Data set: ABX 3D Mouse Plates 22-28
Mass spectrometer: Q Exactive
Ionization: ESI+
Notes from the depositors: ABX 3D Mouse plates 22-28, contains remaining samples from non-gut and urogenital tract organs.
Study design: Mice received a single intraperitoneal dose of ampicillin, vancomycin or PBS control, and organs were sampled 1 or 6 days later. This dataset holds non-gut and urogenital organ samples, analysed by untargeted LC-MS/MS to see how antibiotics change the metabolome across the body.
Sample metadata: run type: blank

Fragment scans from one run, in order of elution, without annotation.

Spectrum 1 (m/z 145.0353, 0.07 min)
55.935 | 17
62.930 | 12
78.997 | 12
84.960 | 116
97.008 | 65
102.970 | 11
103.956 | 15
104.009 | 37
118.968 | 16
121.966 | 236
122.019 | 999
123.023 | 12
126.955 | 42
145.035 | 15

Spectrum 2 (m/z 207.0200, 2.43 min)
102.956 | 12
113.964 | 25
114.965 | 11
115.964 | 999
116.973 | 30
133.975 | 216
138.980 | 14
142.975 | 14
156.991 | 39
165.991 | 73
184.002 | 112

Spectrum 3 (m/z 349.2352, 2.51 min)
162.911 | 61
349.235 | 999

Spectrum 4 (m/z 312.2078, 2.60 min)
57.070 | 36
60.081 | 38
63.010 | 42
97.949 | 38
100.030 | 42
113.041 | 38
115.041 | 40
131.847 | 45
132.091 | 51
147.080 | 67
159.189 | 41
163.112 | 64
241.122 | 545
256.146 | 74
297.184 | 999
312.206 | 94

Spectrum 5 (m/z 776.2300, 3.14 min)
61.011 | 56
73.047 | 786
91.058 | 999
149.045 | 322
154.015 | 59
167.056 | 291
181.101 | 60
186.062 | 53
223.065 | 232
225.044 | 342
281.052 | 116
285.010 | 510
299.061 | 830
300.061 | 86
355.070 | 838
359.030 | 333
371.101 | 210
440.498 | 59

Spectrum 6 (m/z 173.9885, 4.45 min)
53.047 | 164
71.908 | 149
118.968 | 999
132.081 | 411
159.104 | 203

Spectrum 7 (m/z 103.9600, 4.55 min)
59.983 | 24
61.928 | 64
62.929 | 999
90.972 | 29

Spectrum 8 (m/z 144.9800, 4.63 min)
62.929 | 197
103.956 | 137
118.967 | 10
120.965 | 19
121.966 | 999
131.962 | 13
144.982 | 52

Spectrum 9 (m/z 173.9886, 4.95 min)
87.977 | 164
94.981 | 147
118.968 | 283
126.139 | 152
132.081 | 999
141.983 | 255

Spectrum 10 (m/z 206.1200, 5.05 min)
58.066 | 33
58.955 | 16
115.964 | 999
116.972 | 31
133.975 | 209
156.991 | 37
165.115 | 18
165.992 | 39
184.001 | 102
187.101 | 18
190.097 | 22
206.116 | 126

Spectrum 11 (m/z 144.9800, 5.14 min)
62.929 | 176
103.956 | 130
121.966 | 999
131.962 | 13
144.982 | 53

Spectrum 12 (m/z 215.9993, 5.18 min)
63.015 | 53
87.977 | 999
173.989 | 393
174.103 | 69
178.859 | 51

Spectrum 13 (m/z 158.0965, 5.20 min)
60.038 | 15
76.933 | 22
90.977 | 371
92.928 | 19
102.091 | 43
117.959 | 95
135.971 | 30
136.062 | 16
152.161 | 19
158.097 | 999

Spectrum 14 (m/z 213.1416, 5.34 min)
129.048 | 108
145.044 | 172
195.131 | 132
213.142 | 999

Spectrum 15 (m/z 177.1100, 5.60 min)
135.092 | 75
136.087 | 261
177.114 | 999

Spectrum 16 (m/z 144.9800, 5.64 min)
62.929 | 179
103.956 | 132
121.966 | 999
122.970 | 11
131.962 | 13
144.982 | 49

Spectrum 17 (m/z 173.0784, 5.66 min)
68.096 | 13
76.913 | 15
78.938 | 14
87.977 | 15
132.081 | 26
133.076 | 19
163.895 | 16
173.079 | 999

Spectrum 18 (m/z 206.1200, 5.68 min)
58.066 | 120
61.062 | 25
88.085 | 26
115.964 | 999
116.054 | 43
133.975 | 170
164.119 | 47
165.991 | 59
184.001 | 64

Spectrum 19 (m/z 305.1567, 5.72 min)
87.977 | 215
91.054 | 26
92.017 | 26
100.133 | 23
119.017 | 31
137.937 | 24
140.099 | 24
152.965 | 29
167.994 | 42
259.230 | 27
305.157 | 999

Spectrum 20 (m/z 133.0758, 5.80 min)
62.929 | 89
64.928 | 999
82.938 | 10
86.097 | 10
89.002 | 19
92.050 | 25
93.045 | 12
105.954 | 118
110.060 | 101
111.055 | 10
121.966 | 19
122.970 | 42
123.964 | 863
133.076 | 357

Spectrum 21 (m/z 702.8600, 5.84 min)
90.977 | 553
134.828 | 19
158.964 | 613
184.074 | 33
226.952 | 999
294.940 | 31
362.927 | 106
430.913 | 19

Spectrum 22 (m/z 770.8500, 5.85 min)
90.977 | 611
158.964 | 599
226.952 | 999
327.745 | 58
362.927 | 65
706.560 | 81

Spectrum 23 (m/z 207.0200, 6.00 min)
84.946 | 11
115.964 | 999
116.972 | 45
133.975 | 210
138.980 | 15
142.975 | 15
156.991 | 42
165.991 | 85
184.001 | 105

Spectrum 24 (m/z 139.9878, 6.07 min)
56.943 | 33
56.965 | 17
57.935 | 181
67.935 | 34
72.937 | 63
74.097 | 14
75.945 | 11
90.948 | 21
98.961 | 110
113.964 | 38
116.972 | 999
117.976 | 12
126.966 | 12
131.974 | 11
139.988 | 49

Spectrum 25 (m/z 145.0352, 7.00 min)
55.935 | 30
62.929 | 170
72.937 | 40
78.997 | 18
84.960 | 74
90.948 | 37
97.008 | 47
103.956 | 119
104.009 | 42
118.943 | 11
118.967 | 114
121.966 | 999
122.019 | 930
126.955 | 95
134.963 | 12
140.952 | 12
145.035 | 13

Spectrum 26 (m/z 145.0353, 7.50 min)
62.930 | 40
78.997 | 14
84.960 | 105
90.948 | 10
97.008 | 57
103.955 | 14
104.009 | 41
118.967 | 32
121.966 | 232
122.019 | 999
126.956 | 32
145.035 | 14

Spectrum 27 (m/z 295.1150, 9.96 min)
58.889 | 56
64.006 | 65
84.004 | 69
90.012 | 55
146.954 | 81
237.111 | 113
295.115 | 999

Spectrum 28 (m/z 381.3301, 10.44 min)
65.951 | 50
128.149 | 57
129.024 | 60
129.048 | 106
145.043 | 118
381.330 | 999

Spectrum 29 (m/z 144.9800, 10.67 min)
62.929 | 197
103.956 | 137
121.966 | 999
122.971 | 11
131.962 | 13
144.982 | 52

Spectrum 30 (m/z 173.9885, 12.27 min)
80.961 | 225
118.967 | 999
132.081 | 450
141.984 | 210

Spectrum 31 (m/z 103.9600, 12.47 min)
52.767 | 17
62.929 | 999
73.065 | 17
85.486 | 19
86.226 | 17

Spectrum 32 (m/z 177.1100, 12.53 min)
63.956 | 204
73.993 | 225
106.857 | 241
135.092 | 461
136.087 | 999
137.094 | 248

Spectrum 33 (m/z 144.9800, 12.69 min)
62.929 | 212
103.956 | 135
120.965 | 19
121.966 | 999
122.970 | 11
131.962 | 15
144.982 | 57

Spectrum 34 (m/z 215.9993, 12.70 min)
87.977 | 999
173.989 | 431

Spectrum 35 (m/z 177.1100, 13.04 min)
95.061 | 334
135.092 | 323
136.087 | 999

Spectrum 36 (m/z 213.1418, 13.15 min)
117.975 | 53
129.048 | 118
145.043 | 249
195.131 | 133
213.142 | 999

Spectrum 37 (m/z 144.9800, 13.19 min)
62.929 | 187
80.939 | 10
103.956 | 128
121.966 | 999
122.971 | 13
131.962 | 12
144.982 | 53

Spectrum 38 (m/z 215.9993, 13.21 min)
74.097 | 58
87.977 | 999
94.898 | 40
173.989 | 460

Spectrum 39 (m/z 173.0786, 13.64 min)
87.977 | 27
118.967 | 30
132.081 | 29
134.083 | 15
173.079 | 999

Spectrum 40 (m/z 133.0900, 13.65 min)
53.066 | 39
59.931 | 59
62.929 | 52
64.928 | 873
89.002 | 999
89.060 | 410
90.001 | 96
98.007 | 438
103.056 | 41
105.954 | 73
110.060 | 61
117.960 | 145
118.967 | 61
123.965 | 817

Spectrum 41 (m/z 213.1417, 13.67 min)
51.032 | 31
53.930 | 29
103.923 | 41
129.048 | 213
131.028 | 60
145.043 | 370
172.009 | 43
195.132 | 141
197.110 | 59
213.142 | 999

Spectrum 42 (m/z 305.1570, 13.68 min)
65.907 | 41
87.977 | 682
91.054 | 108
93.082 | 50
105.932 | 45
152.965 | 250
167.994 | 71
305.157 | 999

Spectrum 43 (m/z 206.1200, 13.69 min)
51.898 | 33
52.902 | 32
58.066 | 185
83.060 | 33
115.964 | 999
116.053 | 40
121.075 | 35
122.925 | 38
123.044 | 47
133.975 | 213
149.060 | 50
156.991 | 46
164.119 | 48
165.114 | 39
165.992 | 53
184.002 | 48
189.089 | 54
206.118 | 324

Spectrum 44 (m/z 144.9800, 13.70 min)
62.929 | 205
103.956 | 158
121.966 | 999
122.970 | 13
131.962 | 15
144.982 | 53

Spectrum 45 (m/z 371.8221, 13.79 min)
84.904 | 56
90.977 | 999
169.924 | 60
170.111 | 73
283.264 | 515
327.284 | 76

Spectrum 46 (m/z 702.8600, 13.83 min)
66.088 | 11
90.977 | 549
158.964 | 670
226.952 | 999
227.956 | 18
228.945 | 14
294.939 | 30
347.204 | 14
362.926 | 128
395.965 | 16
501.918 | 16

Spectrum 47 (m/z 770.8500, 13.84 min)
67.954 | 29
70.034 | 27
90.977 | 507
158.964 | 505
195.003 | 44
226.952 | 999
301.213 | 37
362.926 | 153
596.331 | 35
753.323 | 37

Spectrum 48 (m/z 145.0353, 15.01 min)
55.935 | 21
62.929 | 170
72.937 | 19
78.997 | 10
84.960 | 109
86.973 | 11
90.948 | 20
97.008 | 52
103.956 | 117
104.009 | 43
116.952 | 15
117.959 | 14
118.943 | 13
118.967 | 102
121.966 | 999
122.019 | 979
122.964 | 15
123.022 | 12
126.955 | 63
140.030 | 11
